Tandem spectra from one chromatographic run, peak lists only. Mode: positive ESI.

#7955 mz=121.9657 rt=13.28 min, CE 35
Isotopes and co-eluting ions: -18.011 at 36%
Peak m/z  Int.
52.3395  47.3
59.8499  44.4
73.1666  52.9
80.6965  53.0
93.0569  71.1
94.0645  100.0
98.6212  57.2
120.2733  59.3

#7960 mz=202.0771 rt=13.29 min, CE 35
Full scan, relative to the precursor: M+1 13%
Peak m/z  Int.
83.0584  3.1
142.1436  3.0
158.9447  3.0
172.9094  3.0
202.0769  100.0

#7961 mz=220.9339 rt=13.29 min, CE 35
Peak m/z  Int.
78.0414  18.8
90.9762  100.0
197.0986  18.8

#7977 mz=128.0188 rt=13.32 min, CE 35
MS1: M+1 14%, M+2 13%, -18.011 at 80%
Peak m/z  Int.
51.3739  92.5
53.7958  96.0
55.4010  80.9
58.6260  75.7
59.9227  100.0
61.6735  75.7
70.7974  90.1
81.0199  97.9
86.0596  84.7

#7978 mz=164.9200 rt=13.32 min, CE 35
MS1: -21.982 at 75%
Peak m/z  Int.
50.8895  87.2
51.8614  100.0
68.0585  87.4
73.8498  84.1
97.5806  90.2
113.1030  88.7
142.6848  88.0

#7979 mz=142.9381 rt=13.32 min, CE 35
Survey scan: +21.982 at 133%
Peak m/z  Int.
53.9639  87.2
60.3753  83.0
61.4790  93.5
61.7409  88.6
110.5710  94.9
115.2936  85.9
128.1987  100.0

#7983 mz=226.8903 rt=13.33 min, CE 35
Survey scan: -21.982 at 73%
Peak m/z  Int.
54.4050  20.4
54.6718  22.9
54.6999  22.8
55.0632  21.2
70.5743  21.6
84.0557  19.0
100.1115  100.0
155.7181  22.5
173.4570  99.0
173.4661  47.3
187.3320  22.5

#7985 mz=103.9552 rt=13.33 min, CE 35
Peak m/z  Int.
58.0648  69.3
62.9287  100.0
67.0449  24.3
91.1267  20.9

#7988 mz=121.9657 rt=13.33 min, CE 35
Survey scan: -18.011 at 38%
Peak m/z  Int.
62.9286  79.2
65.0272  69.9
73.9882  78.5
80.0491  100.0
94.0647  89.0
94.9701  65.5
96.0292  61.4

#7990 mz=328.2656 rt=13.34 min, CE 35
Peak m/z  Int.
73.0278  12.3
75.0256  33.5
93.0362  56.4
98.9837  100.0
117.0726  17.8
210.1019  13.3
247.9125  14.2
276.9507  13.3

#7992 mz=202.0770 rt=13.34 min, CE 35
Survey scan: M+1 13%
Peak m/z  Int.
102.0180  3.1
115.8796  3.8
125.1175  3.5
132.8341  3.2
159.8991  3.2
202.0768  100.0

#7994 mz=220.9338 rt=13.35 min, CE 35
Peak m/z  Int.
59.0488  48.1
60.8491  45.4
69.4809  58.3
90.9762  99.4
97.2425  49.0
98.2245  57.0
111.9413  54.2
173.4579  100.0
173.4645  53.3
180.3301  49.6
206.3582  50.8

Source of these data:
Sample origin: Homo sapiens
Acquired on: Obitrap ID-X Tribrid
Sample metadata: decomposition stage: Skeletonised; material: tibial bone; clinical group: deceased body donor; time: 219 days post-mortem; method: HILIC, positive ESI, metabolomics
Project: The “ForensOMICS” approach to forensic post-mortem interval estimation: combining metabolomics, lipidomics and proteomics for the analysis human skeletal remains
